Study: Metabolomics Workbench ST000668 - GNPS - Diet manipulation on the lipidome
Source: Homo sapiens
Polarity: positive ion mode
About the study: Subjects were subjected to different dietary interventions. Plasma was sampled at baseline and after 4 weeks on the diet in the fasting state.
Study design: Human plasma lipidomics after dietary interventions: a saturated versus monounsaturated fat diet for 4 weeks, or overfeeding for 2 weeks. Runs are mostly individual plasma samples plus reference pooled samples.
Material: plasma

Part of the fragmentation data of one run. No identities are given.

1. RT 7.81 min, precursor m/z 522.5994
    149.0226 100
    167.0327 15
    191.0698 7
    209.0789 5
    279.1592 8
    391.2825 21
    522.5945 16

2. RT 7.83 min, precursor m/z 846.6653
    184.0721 17
    601.5132 2
    604.5976 2
    684.6425 1
    725.5042 5
    758.5651 15
    766.6503 5
    784.5793 100
    787.5492 2
    788.6113 68

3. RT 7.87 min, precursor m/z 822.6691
    184.0728 44
    625.5124 5
    639.5852 9
    749.5069 7
    749.5550 3
    763.5760 20
    764.6034 3
    799.6656 91
    808.5826 100
    809.6442 4

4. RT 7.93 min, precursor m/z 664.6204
    311.2909 12
    313.2708 100
    341.3076 12
    551.4979 66
    551.5535 4
    569.5080 5
    586.5320 9
    586.5611 3
    629.5667 4
    664.6224 73

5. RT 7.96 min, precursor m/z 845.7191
    184.0723 9
    652.5964 14
    776.5884 27
    787.5975 3
    787.6637 32
    809.6393 1
    824.6458 6
    835.5953 1
    835.6616 100
    845.7135 6

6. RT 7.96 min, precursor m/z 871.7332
    184.0724 37
    652.5947 8
    776.5872 16
    787.6637 70
    813.6800 100
    824.6465 4
    835.6602 69
    845.6285 6
    845.7158 9
    871.7339 15

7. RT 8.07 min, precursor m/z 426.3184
    57.0787 4
    121.0980 5
    184.0675 10
    264.2581 8
    301.1299 6
    301.1414 5
    339.2853 24
    413.2619 100

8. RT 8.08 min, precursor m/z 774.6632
    184.0733 76
    339.2889 66
    603.5337 100
    621.5447 6
    633.5839 3
    638.5701 48
    653.5494 3
    679.6017 5
    688.1982 6
    688.5853 4

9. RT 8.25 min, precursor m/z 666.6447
    59.0616 4
    337.2739 6
    369.3350 5
    391.2835 4
    413.2641 27
    436.3392 3
    553.4597 58
    576.5312 100
    631.5610 10
    648.6177 15

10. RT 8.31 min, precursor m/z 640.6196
    282.2785 3
    283.2624 4
    311.2921 4
    339.2881 8
    340.2916 14
    341.2959 11
    605.5390 59
    622.6107 25
    623.5512 3
    640.6163 100

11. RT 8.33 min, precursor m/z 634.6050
    236.2361 24
    250.2516 22
    262.2517 41
    280.2625 7
    572.5738 8
    590.5840 62
    598.5895 11
    608.5964 12
    616.6000 100
    634.6071 23

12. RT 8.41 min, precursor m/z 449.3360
    59.0624 100
    149.0228 48
    167.0329 9
    191.0694 4
    209.0807 2
    279.1522 2
    279.1660 4
    391.2823 29
    436.3393 26
    449.3341 16

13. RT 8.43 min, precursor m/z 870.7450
    313.2733 25
    327.2894 3
    341.3046 28
    550.6263 26
    579.5316 100
    597.5433 3
    614.5695 20
    794.6855 2
    812.6214 4
    870.7465 22

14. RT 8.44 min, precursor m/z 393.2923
    57.0731 22
    58.0822 27
    71.0986 3
    121.0277 9
    149.0234 90
    150.0262 100
    151.0261 36
    168.0285 15

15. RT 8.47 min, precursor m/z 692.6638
    59.0615 4
    221.1172 3
    259.1676 4
    329.2127 5
    429.3736 7
    515.4104 13
    529.4600 15
    532.4323 4
    619.5247 100
    692.6577 11

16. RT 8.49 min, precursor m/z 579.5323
    57.0741 2
    59.0626 2
    301.1349 12
    413.2662 100
    413.2941 6
    579.5281 14
    579.5389 2

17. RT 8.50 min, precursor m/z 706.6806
    59.0628 31
    264.2675 35
    604.6034 14
    612.6053 11
    630.6166 100
    644.5908 20
    648.6274 16
    663.4521 8
    680.6625 47
    706.6782 82

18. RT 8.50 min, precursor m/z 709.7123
    264.2685 25
    604.5997 13
    612.6063 9
    630.6151 94
    644.5908 21
    648.6238 24
    663.4565 6
    680.6621 36
    706.6789 100
    709.7108 10

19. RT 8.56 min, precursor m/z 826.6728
    184.0730 27
    369.3511 29
    666.6340 20
    670.6098 16
    698.6033 17
    726.6365 21
    778.6077 6
    808.7018 6
    815.6961 27
    826.6675 100

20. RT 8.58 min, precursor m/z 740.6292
    59.0624 27
    60.0656 2
    282.2779 6
    361.2767 3
    369.3497 4
    370.3518 3
    581.5319 1
    722.5217 1
    737.2644 2
    740.6318 100

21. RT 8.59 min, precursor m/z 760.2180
    184.0728 58
    299.0612 17
    429.0867 7
    503.1054 10
    505.1025 7
    739.6321 24
    740.6337 17
    758.2174 73
    758.5662 100
    760.2178 96

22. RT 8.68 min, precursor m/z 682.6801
    262.2513 38
    264.2676 41
    550.6263 10
    600.6068 9
    618.6144 81
    624.6310 12
    630.6159 100
    636.6251 15
    648.6274 22
    682.6757 8

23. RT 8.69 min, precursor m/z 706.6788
    59.0621 18
    262.2522 14
    264.2668 17
    579.5341 59
    618.6161 55
    630.6130 59
    636.6171 11
    648.6276 14
    694.6792 100
    706.6798 32

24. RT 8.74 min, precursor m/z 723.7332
    88.1127 14
    369.3505 26
    370.3542 32
    411.3464 15
    439.3768 36
    467.4081 20
    618.6154 17
    636.6254 7
    656.5809 61
    723.7305 100

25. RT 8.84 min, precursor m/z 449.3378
    59.0627 100
    130.1591 6
    149.0228 9
    195.0204 8
    195.0541 5
    219.0558 14
    237.0636 9
    279.0963 21
    369.3547 18
    449.3373 11

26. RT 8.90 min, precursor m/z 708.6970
    59.0629 27
    409.3318 2
    411.3441 4
    491.4121 3
    632.6293 20
    650.6395 4
    672.6250 100
    682.5972 8
    682.6663 4
    708.6957 90

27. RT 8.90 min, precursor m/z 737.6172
    59.0622 7
    88.1127 17
    411.3447 5
    632.6326 20
    650.6450 5
    672.6233 80
    682.5923 5
    708.6155 12
    708.6949 100
    737.6150 26

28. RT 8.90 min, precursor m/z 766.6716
    264.2681 4
    411.3470 4
    632.6315 27
    650.6398 6
    672.6224 74
    708.5983 5
    708.6946 100
    737.6194 37
    737.7439 50
    766.6646 15

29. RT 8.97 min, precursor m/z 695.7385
    264.2671 31
    268.2992 11
    580.5369 13
    590.6214 10
    608.6313 33
    614.6174 8
    632.6330 100
    650.6417 43
    656.6506 82
    688.5975 34

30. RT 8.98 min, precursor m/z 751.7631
    102.1284 14
    264.2677 39
    580.5380 17
    608.6328 21
    614.6224 11
    632.6323 100
    650.6455 30
    656.6492 58
    688.5997 27
    751.7639 33

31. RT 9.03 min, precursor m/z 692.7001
    59.0630 20
    278.2839 18
    369.3510 38
    628.6346 12
    634.5850 6
    646.6482 100
    664.6597 30
    669.5579 42
    669.6234 7
    692.7004 54

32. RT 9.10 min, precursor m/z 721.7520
    59.0627 3
    634.6471 7
    647.4561 7
    649.4606 2
    652.6567 8
    686.5497 12
    686.6396 100
    721.7494 2

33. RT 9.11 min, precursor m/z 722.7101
    59.0625 11
    369.3496 3
    425.3648 2
    634.6470 8
    647.4536 7
    652.6576 7
    686.5501 12
    686.6383 100
    704.6876 2
    722.7090 39

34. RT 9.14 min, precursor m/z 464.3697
    74.0987 5
    149.0216 8
    177.0423 8
    195.0190 6
    195.0554 5
    219.0537 7
    237.0653 7
    279.0918 17
    301.1415 11
    413.2647 100

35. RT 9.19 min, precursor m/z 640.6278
    149.0229 35
    167.0345 6
    191.0686 3
    209.0810 4
    279.1600 4
    281.2842 2
    391.2819 12
    492.4025 4
    638.5833 2
    640.6268 100

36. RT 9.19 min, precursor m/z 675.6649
    360.3520 23
    640.6257 100
    658.6348 2
    675.6624 14

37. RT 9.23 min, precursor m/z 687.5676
    147.1156 5
    161.1312 4
    303.2333 8
    360.3512 5
    367.3356 10
    369.3512 100
    515.4113 4
    640.6274 35
    671.5734 74
    687.5663 69

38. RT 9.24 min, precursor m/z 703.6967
    184.0730 3
    319.2238 3
    369.3504 27
    640.6238 9
    671.5727 21
    687.5682 37
    687.6382 5
    688.5709 31
    688.6465 3
    703.6952 100

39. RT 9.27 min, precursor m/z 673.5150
    161.1322 4
    279.2310 9
    359.2918 4
    360.3503 36
    369.3509 89
    370.3546 6
    371.3596 5
    638.6161 14
    647.4583 11
    647.5722 100

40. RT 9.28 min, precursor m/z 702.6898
    147.1172 2
    243.2125 2
    293.2119 2
    311.2222 4
    369.3501 53
    644.6353 2
    679.6135 3
    681.6228 100
    696.5916 41
    702.6850 6

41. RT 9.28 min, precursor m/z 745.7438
    88.1135 21
    369.3510 16
    439.3768 41
    463.3765 19
    491.4082 26
    547.4697 19
    575.5004 19
    681.6188 60
    696.5896 23
    736.6434 100

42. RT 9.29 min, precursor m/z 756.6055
    439.3763 40
    463.3778 18
    491.4081 23
    547.4705 19
    575.5027 20
    681.6207 61
    696.5861 48
    736.6423 100
    745.7427 20
    756.6035 89

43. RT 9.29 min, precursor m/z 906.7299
    184.0729 16
    549.4846 15
    563.4642 15
    589.4802 19
    681.6238 17
    696.5832 23
    736.6401 36
    756.6035 43
    862.7469 62
    906.7275 100

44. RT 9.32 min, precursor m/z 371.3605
    59.0616 20
    119.0848 7
    123.1156 10
    134.1081 9
    135.1126 10
    148.1189 13
    159.1221 7
    176.1527 9
    259.1915 7
    371.3596 100

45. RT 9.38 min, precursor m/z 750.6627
    88.1129 1
    360.3516 26
    453.3925 2
    491.4088 1
    561.4843 1
    640.6262 100
    750.6607 15

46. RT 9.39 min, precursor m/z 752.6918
    88.1133 15
    360.3511 8
    453.3916 10
    479.4051 3
    491.4088 7
    561.4846 7
    640.6224 100
    750.5551 24
    750.6638 80
    752.6832 73

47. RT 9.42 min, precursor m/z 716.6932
    59.0629 69
    157.1012 2
    365.3190 2
    383.2019 2
    383.3298 100
    716.6895 59

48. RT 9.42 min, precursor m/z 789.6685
    184.0730 8
    383.3306 12
    490.3956 3
    491.4091 6
    492.4121 11
    494.4281 5
    600.5067 7
    716.6893 19
    772.6507 6
    789.6769 100

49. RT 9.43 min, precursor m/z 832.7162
    184.0728 7
    491.4096 6
    492.4120 11
    494.4273 5
    521.4562 15
    600.5037 8
    716.6896 7
    772.6509 7
    789.6086 15
    789.6768 100

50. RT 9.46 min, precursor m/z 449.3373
    59.0629 42
    149.0227 100
    167.0327 12
    191.0692 5
    209.0807 5
    279.1579 11
    367.3342 6
    369.3506 13
    391.2835 37
    436.3435 8

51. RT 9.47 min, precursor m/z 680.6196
    161.1321 1
    277.2166 4
    295.2274 14
    369.3524 39
    391.2839 6
    478.3897 10
    492.4065 3
    663.4517 3
    663.5698 21
    680.6212 100

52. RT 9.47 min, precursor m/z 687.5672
    277.2160 5
    295.2259 10
    319.2235 2
    369.3515 45
    391.2830 2
    478.3874 6
    663.4545 4
    663.5693 20
    680.6195 100
    687.5668 35

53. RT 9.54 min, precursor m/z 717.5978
    277.2147 6
    295.2257 17
    317.2131 7
    369.3507 73
    515.4135 8
    663.5669 22
    673.5778 5
    685.5512 70
    708.6321 29
    717.5927 100

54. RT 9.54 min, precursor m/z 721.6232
    59.0620 17
    295.2281 8
    317.2085 5
    369.3508 39
    515.4106 6
    663.5665 14
    685.5519 40
    708.6303 15
    717.5964 100
    721.6208 65

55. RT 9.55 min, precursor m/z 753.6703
    59.0625 7
    369.3483 12
    663.5706 9
    685.5471 28
    708.6248 15
    717.5925 83
    721.6213 59
    750.5571 20
    750.6696 100
    753.6754 29

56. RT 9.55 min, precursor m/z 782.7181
    184.0724 52
    369.3509 15
    685.5518 24
    717.5942 72
    721.6231 55
    750.6683 100
    753.6677 32
    780.5460 96
    780.6840 44
    782.7189 22

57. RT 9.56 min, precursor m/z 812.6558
    184.0725 32
    685.5505 2
    717.5958 4
    721.6166 4
    750.6712 5
    780.5470 6
    780.6794 2
    782.5657 24
    784.5805 34
    786.5970 100

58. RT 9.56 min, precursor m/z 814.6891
    184.0724 22
    493.4216 6
    517.4234 6
    519.4388 5
    782.5612 15
    784.5829 24
    786.5977 70
    797.6624 6
    812.6127 36
    814.6875 100

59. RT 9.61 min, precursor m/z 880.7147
    184.0725 26
    751.5162 2
    769.6274 28
    779.6777 6
    808.5764 27
    808.6559 2
    808.7321 7
    810.5951 85
    810.7360 3
    880.7108 100

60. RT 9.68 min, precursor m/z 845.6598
    184.0725 3
    493.4199 3
    545.4531 2
    573.4817 2
    601.5168 2
    758.5697 9
    790.6865 22
    795.6441 100
    831.7095 29
    845.6615 41
